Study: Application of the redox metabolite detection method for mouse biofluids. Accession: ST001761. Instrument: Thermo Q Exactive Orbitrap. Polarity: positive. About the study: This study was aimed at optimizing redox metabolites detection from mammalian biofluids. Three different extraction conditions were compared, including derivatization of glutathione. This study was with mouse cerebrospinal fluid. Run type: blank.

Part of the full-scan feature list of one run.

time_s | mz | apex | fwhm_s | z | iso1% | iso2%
5 | 102.128 | 1.2e7 | 7 | - | - | -
8 | 203.904 | 5.0e5 | 6 | - | - | -
8 | 287.222 | 4.7e5 | 15 | - | - | -
8 | 195.102 | 3.8e5 | 33 | - | - | -
8 | 537.166 | 3.2e5 | 70 | - | - | -
8 | 136.022 | 3.1e5 | 37 | - | - | -
8 | 462.146 | 2.4e5 | 250 | - | - | -
8 | 79.021 | 2.3e5 | 21 | - | - | -
10 | 154.990 | 7.2e6 | 12 | - | - | -
10 | 163.990 | 2.2e6 | 12 | - | - | -
10 | 245.023 | 1.3e6 | 9 | - | - | -
10 | 199.169 | 7.4e5 | 71 | - | - | -
10 | 94.065 | 5.8e5 | 9 | - | - | -
10 | 111.968 | 4.9e5 | 7 | - | - | -
10 | 236.222 | 4.5e5 | 43 | - | - | -
10 | 115.095 | 3.4e5 | 52 | - | - | -
10 | 86.079 | 3.2e5 | 7 | - | - | -
10 | 127.106 | 3.2e5 | 13 | - | - | -
10 | 142.142 | 3.0e5 | 10 | - | - | -
10 | 130.990 | 2.9e5 | 6 | - | - | -
10 | 199.155 | 2.8e5 | 9 | - | - | -
10 | 130.065 | 2.7e5 | 30 | - | - | -
10 | 80.049 | 2.5e5 | 13 | - | - | -
10 | 183.186 | 2.1e5 | 9 | - | - | -
11 | 74.096 | 5.5e7 | 15 | - | - | -
11 | 191.164 | 3.0e6 | 67 | 1 | 13 | -
11 | 152.128 | 8.3e5 | 33 | - | - | -
11 | 149.117 | 5.0e5 | 25 | - | - | -
11 | 73.065 | 3.8e5 | 33 | - | - | -
11 | 75.093 | 2.9e5 | 9 | - | - | -
11 | 208.191 | 2.8e5 | 43 | - | - | -
11 | 209.048 | 2.8e5 | 12 | - | - | -
11 | 214.984 | 2.7e5 | 10 | - | - | -
11 | 177.055 | 2.6e5 | 28 | - | - | -
11 | 180.159 | 2.5e5 | 30 | - | - | -
11 | 103.131 | 2.5e5 | 13 | - | - | -
11 | 136.076 | 2.3e5 | 33 | - | - | -
11 | 196.995 | 2.1e5 | 13 | - | - | -
11 | 130.086 | 2.1e5 | 59 | - | - | -
11 | 107.070 | 2.0e5 | 43 | - | - | -
11 | 236.113 | 2.0e5 | 42 | - | - | -
13 | 205.017 | 2.3e6 | 19 | 1 | 10 | 92
13 | 312.228 | 1.8e6 | 57 | 1 | 19 | -
13 | 177.148 | 7.5e5 | 37 | - | - | -
13 | 156.991 | 6.3e5 | 18 | - | - | -
13 | 136.105 | 4.8e5 | 30 | - | - | -
13 | 194.005 | 3.0e5 | 15 | - | - | -
13 | 141.983 | 2.9e5 | 15 | - | - | -
13 | 115.112 | 2.8e5 | 27 | - | - | -
13 | 158.986 | 2.4e5 | 19 | - | - | -
13 | 122.060 | 1.8e5 | 25 | - | - | -
13 | 224.187 | 1.6e5 | 10 | - | - | -
13 | 151.112 | 1.6e5 | 58 | - | - | -
14 | 209.013 | 7.3e5 | 28 | - | - | -
14 | 90.091 | 2.5e5 | 28 | - | - | -
14 | 538.163 | 1.9e5 | 64 | - | - | -
14 | 238.059 | 1.7e5 | 21 | - | - | -
17 | 249.185 | 8.9e5 | 131 | - | - | -
17 | 212.105 | 1.6e5 | 6 | - | - | -
17 | 98.984 | 1.1e5 | 73 | - | - | -
19 | 356.279 | 8.8e5 | 95 | - | - | -
19 | 163.133 | 8.1e5 | 86 | - | - | -
19 | 536.165 | 5.9e5 | 68 | - | - | -
19 | 298.212 | 2.4e5 | 31 | - | - | -
20 | 405.274 | 5.3e5 | 74 | - | - | -
20 | 131.162 | 2.1e5 | 55 | - | - | -
20 | 611.183 | 1.8e5 | 70 | 1 | 61 | -
20 | 150.091 | 1.2e5 | 6 | - | - | -
22 | 74.096 | 3.3e7 | 7 | - | - | -
22 | 456.306 | 4.1e5 | 49 | - | - | -
22 | 155.047 | 1.3e5 | 51 | - | - | -
22 | 445.273 | 1.3e5 | 39 | - | - | -
22 | 215.164 | 1.2e5 | 15 | - | - | -
22 | 322.201 | 1.2e5 | 7 | - | - | -
23 | 357.283 | 2.0e5 | 80 | - | - | -
25 | 313.143 | 9.2e4 | 6 | - | - | -
26 | 116.016 | 9.6e4 | 10 | - | - | -
28 | 183.078 | 8.1e5 | 101 | - | - | -
28 | 181.133 | 1.1e5 | 15 | - | - | -
29 | 223.096 | 1.2e5 | 15 | - | - | -
29 | 179.064 | 1.1e5 | 63 | - | - | -
29 | 99.055 | 1.1e5 | 155 | - | - | -
31 | 183.102 | 1.2e5 | 28 | - | - | -
31 | 325.143 | 1.2e5 | 22 | - | - | -
31 | 123.117 | 1.1e5 | 31 | - | - | -
31 | 126.066 | 9.9e4 | 19 | - | - | -
31 | 242.138 | 9.9e4 | 45 | - | - | -
31 | 186.124 | 8.8e4 | 34 | - | - | -
32 | 314.243 | 3.9e5 | 74 | - | - | -
32 | 398.217 | 1.6e5 | 60 | - | - | -
32 | 344.217 | 1.6e5 | 108 | - | - | -
32 | 448.290 | 1.5e5 | 363 | - | - | -
32 | 173.154 | 1.4e5 | 70 | - | - | -
32 | 303.191 | 1.1e5 | 10 | - | - | -
34 | 130.159 | 2.2e6 | 58 | - | - | -
34 | 359.237 | 3.2e5 | 119 | - | - | -
34 | 433.254 | 2.6e5 | 89 | - | - | -
34 | 361.233 | 2.3e5 | 74 | - | - | -
34 | 452.283 | 1.5e5 | 91 | - | - | -
34 | 359.217 | 1.1e5 | 19 | - | - | -
34 | 372.065 | 8.6e4 | 10 | - | - | -
34 | 242.117 | 8.4e4 | 7 | - | - | -
34 | 185.140 | 7.5e4 | 10 | - | - | -
35 | 253.179 | 2.6e5 | 89 | - | - | -
35 | 74.079 | 1.4e5 | 25 | - | - | -
35 | 905.833 | 1.3e5 | 10 | - | - | -
35 | 822.751 | 1.2e5 | 12 | - | - | -
35 | 169.122 | 1.2e5 | 30 | - | - | -
38 | 212.084 | 2.3e5 | 31 | - | - | -
38 | 430.281 | 8.4e4 | 12 | - | - | -
40 | 74.096 | 2.4e7 | 15 | - | - | -
40 | 306.181 | 9.5e5 | 139 | - | - | -
40 | 448.363 | 4.6e5 | 347 | - | - | -
40 | 347.217 | 2.2e5 | 127 | - | - | -
40 | 456.286 | 2.2e5 | 83 | - | - | -
40 | 252.997 | 9.7e4 | 30 | - | - | -
40 | 240.043 | 9.2e4 | 13 | - | - | -
40 | 318.191 | 8.6e4 | 18 | - | - | -
40 | 173.165 | 8.1e4 | 12 | - | - | -
41 | 904.830 | 1.7e5 | 133 | - | - | -
41 | 363.212 | 1.7e5 | 63 | - | - | -
41 | 447.346 | 9.6e4 | 7 | - | - | -
41 | 313.143 | 9.2e4 | 18 | - | - | -
43 | 329.185 | 1.4e5 | 75 | - | - | -
43 | 162.103 | 9.8e4 | 24 | - | - | -
43 | 479.311 | 9.7e4 | 31 | - | - | -
43 | 297.159 | 9.2e4 | 67 | - | - | -
43 | 600.518 | 8.9e4 | 27 | - | - | -
43 | 329.207 | 8.4e4 | 16 | - | - | -
44 | 200.184 | 1.1e5 | 19 | - | - | -
47 | 300.144 | 1.6e5 | 150 | - | - | -
47 | 322.164 | 1.5e5 | 76 | - | - | -
47 | 465.259 | 1.5e5 | 64 | - | - | -
47 | 412.247 | 1.5e5 | 93 | - | - | -
47 | 877.801 | 9.6e4 | 57 | - | - | -
47 | 111.055 | 9.6e4 | 21 | - | - | -
47 | 410.184 | 9.3e4 | 25 | - | - | -
47 | 171.101 | 9.0e4 | 21 | - | - | -
47 | 576.409 | 8.6e4 | 10 | - | - | -
47 | 125.036 | 8.2e4 | 7 | - | - | -
48 | 285.200 | 3.5e6 | 131 | - | - | -
48 | 286.212 | 2.3e6 | 115 | - | - | -
48 | 358.233 | 1.5e6 | 130 | - | - | -
48 | 260.128 | 6.3e5 | 130 | 1 | 18 | -
48 | 429.279 | 5.7e5 | 106 | - | - | -
48 | 451.280 | 5.1e5 | 97 | - | - | -
48 | 444.270 | 4.4e5 | 109 | - | - | -
48 | 270.181 | 3.7e5 | 133 | - | - | -
48 | 198.112 | 3.4e5 | 119 | - | - | -
48 | 414.259 | 3.0e5 | 109 | - | - | -
48 | 389.243 | 2.6e5 | 103 | - | - | -
48 | 309.180 | 1.4e5 | 97 | - | - | -
48 | 374.243 | 1.2e5 | 87 | - | - | -
48 | 270.315 | 1.1e5 | 123 | - | - | -
48 | 381.238 | 1.0e5 | 21 | - | - | -
48 | 299.207 | 9.1e4 | 9 | - | - | -
48 | 620.435 | 8.2e4 | 12 | - | - | -
48 | 874.782 | 8.1e4 | 25 | - | - | -
48 | 288.181 | 7.5e4 | 15 | - | - | -
50 | 399.212 | 4.3e5 | 139 | 1 | 24 | -
50 | 518.322 | 1.5e5 | 96 | - | - | -
50 | 156.138 | 1.1e5 | 21 | - | - | -
50 | 298.346 | 9.5e4 | 24 | - | - | -
50 | 288.144 | 9.3e4 | 60 | - | - | -
50 | 284.149 | 8.9e4 | 10 | - | - | -
50 | 212.176 | 7.7e4 | 19 | - | - | -
51 | 305.185 | 1.4e5 | 81 | - | - | -
51 | 372.227 | 8.9e4 | 40 | - | - | -
53 | 327.170 | 2.7e5 | 109 | - | - | -
53 | 242.284 | 1.8e5 | 139 | - | - | -
53 | 195.123 | 1.7e5 | 34 | - | - | -
53 | 284.180 | 1.3e5 | 22 | - | - | -
53 | 358.186 | 1.3e5 | 82 | - | - | -
53 | 449.366 | 1.3e5 | 175 | - | - | -
53 | 507.290 | 1.3e5 | 92 | - | - | -
53 | 684.201 | 1.1e5 | 25 | - | - | -
53 | 116.016 | 7.6e4 | 28 | - | - | -
54 | 428.275 | 2.3e6 | 107 | - | - | -
54 | 307.184 | 2.0e5 | 137 | - | - | -
54 | 322.201 | 1.6e5 | 90 | - | - | -
54 | 159.113 | 9.9e4 | 18 | - | - | -
54 | 123.117 | 9.0e4 | 27 | - | - | -
54 | 303.191 | 8.0e4 | 25 | - | - | -
56 | 74.096 | 2.3e7 | 27 | - | - | -
56 | 378.247 | 2.7e5 | 107 | - | - | -
56 | 930.847 | 1.7e5 | 134 | - | - | -
56 | 850.783 | 1.4e5 | 66 | - | - | -
56 | 388.196 | 1.1e5 | 100 | - | - | -
56 | 372.065 | 1.0e5 | 156 | - | - | -
56 | 157.097 | 7.9e4 | 16 | - | - | -
56 | 168.069 | 7.5e4 | 9 | - | - | -
57 | 257.152 | 2.5e5 | 40 | - | - | -
57 | 151.098 | 2.1e5 | 13 | - | - | -
57 | 142.086 | 1.6e5 | 226 | - | - | -
57 | 149.082 | 9.2e4 | 16 | - | - | -
57 | 388.211 | 8.7e4 | 21 | - | - | -
59 | 430.280 | 8.0e4 | 10 | - | - | -
62 | 251.139 | 1.3e5 | 115 | - | - | -
62 | 333.201 | 9.0e4 | 24 | - | - | -
62 | 171.105 | 8.5e4 | 33 | - | - | -
62 | 240.043 | 8.3e4 | 15 | - | - | -
62 | 232.169 | 8.2e4 | 9 | - | - | -
63 | 377.243 | 1.1e6 | 103 | - | - | -
63 | 192.138 | 3.1e5 | 238 | - | - | -
63 | 375.227 | 1.8e5 | 104 | - | - | -
63 | 217.107 | 1.5e5 | 169 | - | - | -
63 | 257.185 | 1.4e5 | 103 | - | - | -
63 | 316.175 | 1.2e5 | 109 | - | - | -
63 | 299.207 | 1.0e5 | 16 | - | - | -
63 | 380.206 | 9.3e4 | 37 | - | - | -
63 | 186.185 | 8.4e4 | 15 | - | - | -
63 | 424.232 | 7.5e4 | 7 | - | - | -
65 | 286.184 | 8.2e4 | 60 | - | - | -
65 | 273.253 | 7.9e4 | 25 | - | - | -
66 | 454.290 | 1.2e5 | 72 | - | - | -
66 | 153.091 | 8.4e4 | 39 | - | - | -
66 | 283.176 | 8.0e4 | 19 | - | - | -
66 | 366.210 | 7.8e4 | 28 | - | - | -
66 | 120.089 | 7.6e4 | 12 | - | - | -
68 | 171.101 | 8.5e4 | 27 | - | - | -
69 | 359.217 | 1.2e5 | 88 | - | - | -
69 | 74.098 | 1.1e5 | 6 | - | - | -
71 | 383.217 | 4.5e5 | 107 | - | - | -
71 | 365.207 | 3.3e5 | 109 | - | - | -
71 | 369.201 | 1.5e5 | 119 | - | - | -
71 | 326.207 | 1.0e5 | 69 | - | - | -
71 | 242.117 | 9.4e4 | 33 | - | - | -
71 | 848.766 | 8.1e4 | 22 | - | - | -
71 | 116.071 | 7.9e4 | 19 | - | - | -
72 | 401.247 | 1.5e5 | 97 | - | - | -
72 | 421.269 | 1.0e5 | 84 | - | - | -
72 | 284.149 | 8.7e4 | 90 | - | - | -
72 | 159.117 | 8.1e4 | 42 | - | - | -
74 | 313.189 | 2.8e5 | 85 | - | - | -
74 | 336.180 | 2.7e5 | 118 | - | - | -
74 | 327.206 | 1.7e5 | 88 | - | - | -
74 | 256.132 | 1.6e5 | 96 | - | - | -
74 | 263.146 | 1.6e5 | 121 | - | - | -
74 | 903.819 | 1.2e5 | 108 | - | - | -
74 | 878.813 | 1.1e5 | 106 | - | - | -
74 | 372.264 | 1.0e5 | 46 | - | - | -
74 | 496.339 | 9.6e4 | 49 | - | - | -
74 | 288.180 | 9.3e4 | 22 | - | - | -
74 | 408.272 | 7.5e4 | 42 | - | - | -
75 | 307.201 | 1.4e5 | 106 | - | - | -
75 | 209.128 | 8.7e4 | 30 | - | - | -
78 | 905.834 | 1.0e5 | 106 | - | - | -
80 | 239.129 | 1.4e5 | 15 | - | - | -
80 | 416.239 | 1.1e5 | 96 | - | - | -
80 | 399.268 | 9.5e4 | 37 | - | - | -
80 | 874.782 | 8.7e4 | 24 | - | - | -
80 | 274.165 | 8.6e4 | 36 | - | - | -
80 | 403.232 | 8.4e4 | 13 | - | - | -
80 | 463.146 | 7.4e4 | 18 | - | - | -
81 | 74.096 | 1.4e7 | 22 | - | - | -
81 | 313.175 | 1.4e6 | 131 | - | - | -
81 | 237.196 | 2.3e5 | 84 | - | - | -
81 | 437.228 | 1.5e5 | 87 | - | - | -
81 | 308.185 | 1.4e5 | 104 | - | - | -
81 | 477.270 | 1.1e5 | 30 | - | - | -
81 | 423.248 | 1.1e5 | 66 | - | - | -
81 | 176.107 | 1.1e5 | 46 | - | - | -
81 | 241.133 | 1.0e5 | 94 | - | - | -
81 | 301.175 | 9.9e4 | 73 | - | - | -
81 | 374.062 | 9.5e4 | 124 | - | - | -
81 | 232.155 | 9.5e4 | 42 | - | - | -
81 | 460.269 | 9.4e4 | 13 | - | - | -
81 | 410.217 | 8.5e4 | 9 | - | - | -
81 | 196.144 | 8.2e4 | 16 | - | - | -
81 | 444.285 | 8.0e4 | 16 | - | - | -
83 | 113.060 | 7.3e4 | 12 | - | - | -
84 | 324.180 | 8.2e4 | 19 | - | - | -
84 | 270.133 | 7.8e4 | 25 | - | - | -
86 | 151.098 | 1.2e5 | 12 | - | - | -
87 | 902.816 | 2.0e5 | 136 | - | - | -
87 | 295.165 | 2.0e5 | 109 | - | - | -
87 | 876.799 | 1.6e5 | 130 | - | - | -
87 | 822.752 | 1.0e5 | 54 | - | - | -
87 | 240.043 | 9.1e4 | 18 | - | - | -
87 | 210.112 | 8.8e4 | 100 | - | - | -
87 | 445.273 | 8.6e4 | 48 | - | - | -
89 | 406.222 | 2.9e5 | 96 | - | - | -
89 | 309.217 | 1.9e5 | 81 | - | - | -
89 | 354.191 | 1.4e5 | 88 | - | - | -
89 | 392.170 | 1.0e5 | 76 | - | - | -
89 | 302.159 | 9.3e4 | 84 | - | - | -
89 | 224.128 | 9.1e4 | 58 | - | - | -
89 | 156.150 | 9.1e4 | 21 | - | - | -
89 | 638.571 | 8.2e4 | 16 | - | - | -
89 | 431.384 | 7.5e4 | 15 | - | - | -
90 | 333.189 | 3.1e5 | 97 | - | - | -
90 | 171.120 | 8.4e4 | 18 | - | - | -
90 | 136.076 | 8.4e4 | 12 | - | - | -
90 | 303.191 | 8.4e4 | 13 | - | - | -
90 | 376.259 | 7.5e4 | 18 | - | - | -
92 | 358.248 | 2.1e5 | 97 | - | - | -
92 | 169.133 | 7.9e4 | 25 | - | - | -
92 | 355.242 | 7.8e4 | 16 | - | - | -
93 | 370.186 | 2.3e5 | 106 | - | - | -
93 | 330.217 | 1.3e5 | 91 | - | - | -
93 | 384.220 | 1.2e5 | 61 | - | - | -
93 | 348.201 | 7.5e4 | 12 | - | - | -
95 | 74.096 | 1.2e7 | 12 | - | - | -
95 | 284.213 | 1.2e5 | 70 | - | - | -
95 | 255.149 | 1.1e5 | 48 | - | - | -
95 | 330.190 | 1.0e5 | 31 | - | - | -
95 | 430.281 | 9.2e4 | 19 | - | - | -
96 | 400.244 | 7.6e5 | 107 | - | - | -
96 | 244.133 | 2.1e5 | 103 | - | - | -
96 | 284.180 | 1.2e5 | 21 | - | - | -
96 | 388.211 | 1.1e5 | 49 | - | - | -
96 | 366.210 | 8.4e4 | 19 | - | - | -
98 | 353.206 | 1.8e5 | 90 | - | - | -
98 | 239.129 | 1.6e5 | 33 | - | - | -
98 | 331.201 | 1.2e5 | 97 | - | - | -
98 | 322.191 | 7.4e4 | 21 | - | - | -
99 | 283.212 | 1.5e5 | 125 | - | - | -
99 | 200.128 | 8.7e4 | 48 | - | - | -
99 | 299.160 | 8.5e4 | 81 | - | - | -
99 | 103.131 | 7.9e4 | 43 | - | - | -
99 | 628.550 | 7.6e4 | 19 | - | - | -
101 | 254.149 | 8.3e4 | 73 | - | - | -
101 | 200.164 | 7.5e4 | 19 | - | - | -
101 | 242.138 | 7.5e4 | 90 | - | - | -
102 | 74.096 | 1.1e7 | 10 | - | - | -
102 | 369.428 | 2.9e5 | 368 | - | - | -
102 | 336.310 | 1.4e5 | 15 | - | - | -
102 | 424.363 | 1.2e5 | 10 | - | - | -
102 | 468.389 | 1.1e5 | 24 | - | - | -
102 | 444.331 | 1.0e5 | 18 | - | - | -
102 | 452.394 | 9.6e4 | 9 | - | - | -
102 | 380.337 | 9.5e4 | 10 | - | - | -
102 | 270.133 | 8.9e4 | 66 | - | - | -
102 | 512.415 | 8.8e4 | 19 | - | - | -
102 | 171.105 | 7.9e4 | 40 | - | - | -
102 | 198.124 | 7.2e4 | 10 | - | - | -
104 | 262.143 | 8.3e5 | 128 | - | - | -
104 | 195.123 | 1.9e5 | 46 | - | - | -
104 | 408.368 | 8.5e4 | 7 | - | - | -
104 | 123.055 | 7.8e4 | 21 | - | - | -
104 | 259.132 | 7.8e4 | 37 | - | - | -
104 | 179.064 | 7.6e4 | 12 | - | - | -
105 | 156.138 | 9.2e4 | 12 | - | - | -
110 | 332.185 | 1.5e6 | 101 | - | - | -
110 | 264.159 | 8.9e5 | 104 | 1 | 18 | -
110 | 256.165 | 4.2e5 | 130 | - | - | -
110 | 314.179 | 2.6e5 | 108 | - | - | -
110 | 323.196 | 2.2e5 | 107 | - | - | -
110 | 361.212 | 1.7e5 | 82 | - | - | -
110 | 776.231 | 1.3e5 | 7 | 1 | 63 | -
110 | 877.802 | 1.1e5 | 57 | - | - | -
110 | 347.196 | 9.8e4 | 69 | - | - | -
110 | 358.186 | 9.5e4 | 19 | - | - | -
110 | 154.086 | 9.4e4 | 214 | - | - | -
110 | 122.071 | 8.7e4 | 129 | - | - | -
110 | 656.581 | 8.5e4 | 45 | - | - | -
110 | 372.264 | 8.2e4 | 12 | - | - | -
110 | 424.232 | 8.2e4 | 31 | - | - | -
110 | 486.281 | 8.1e4 | 36 | - | - | -
110 | 171.120 | 7.6e4 | 21 | - | - | -
110 | 312.362 | 7.6e4 | 111 | - | - | -
110 | 273.253 | 7.3e4 | 25 | - | - | -
110 | 211.169 | 7.2e4 | 10 | - | - | -
111 | 193.133 | 5.8e5 | 130 | - | - | -
111 | 554.176 | 1.8e5 | 10 | - | - | -
111 | 628.193 | 1.7e5 | 9 | 1 | 53 | -
111 | 702.212 | 1.5e5 | 12 | 1 | 72 | -
114 | 223.063 | 1.7e5 | 13 | - | - | -
114 | 371.101 | 1.4e5 | 13 | - | - | -
114 | 297.082 | 1.0e5 | 9 | - | - | -
114 | 612.181 | 1.0e5 | 123 | - | - | -
114 | 463.130 | 8.0e4 | 9 | - | - | -
116 | 610.183 | 2.9e5 | 146 | - | - | -
116 | 228.196 | 2.2e5 | 96 | - | - | -
116 | 389.111 | 1.3e5 | 10 | - | - | -
116 | 848.767 | 9.7e4 | 39 | - | - | -
116 | 371.315 | 8.6e4 | 15 | - | - | -
116 | 153.091 | 8.1e4 | 27 | - | - | -
116 | 758.219 | 7.9e4 | 9 | - | - | -
117 | 74.096 | 1.1e7 | 12 | - | - | -
117 | 241.154 | 4.2e6 | 110 | 1 | 14 | -
117 | 368.425 | 9.8e5 | 390 | - | - | -
117 | 287.215 | 3.2e5 | 104 | - | - | -
117 | 252.123 | 1.7e5 | 106 | - | - | -
117 | 268.154 | 1.5e5 | 115 | - | - | -
117 | 684.201 | 1.4e5 | 36 | 1 | 61 | -
117 | 211.181 | 9.9e4 | 97 | - | - | -
117 | 298.212 | 9.8e4 | 24 | - | - | -
117 | 319.186 | 7.7e4 | 46 | - | - | -
117 | 141.091 | 7.5e4 | 13 | - | - | -
117 | 178.134 | 7.3e4 | 13 | - | - | -
117 | 197.140 | 7.2e4 | 9 | - | - | -
119 | 822.752 | 9.5e4 | 33 | - | - | -
119 | 154.097 | 9.3e4 | 119 | - | - | -
119 | 288.144 | 9.2e4 | 60 | - | - | -
119 | 173.165 | 9.1e4 | 79 | - | - | -
119 | 444.331 | 8.4e4 | 37 | - | - | -
122 | 74.096 | 8.7e6 | 13 | - | - | -
122 | 381.238 | 7.6e4 | 9 | - | - | -
126 | 496.340 | 1.3e5 | 15 | - | - | -
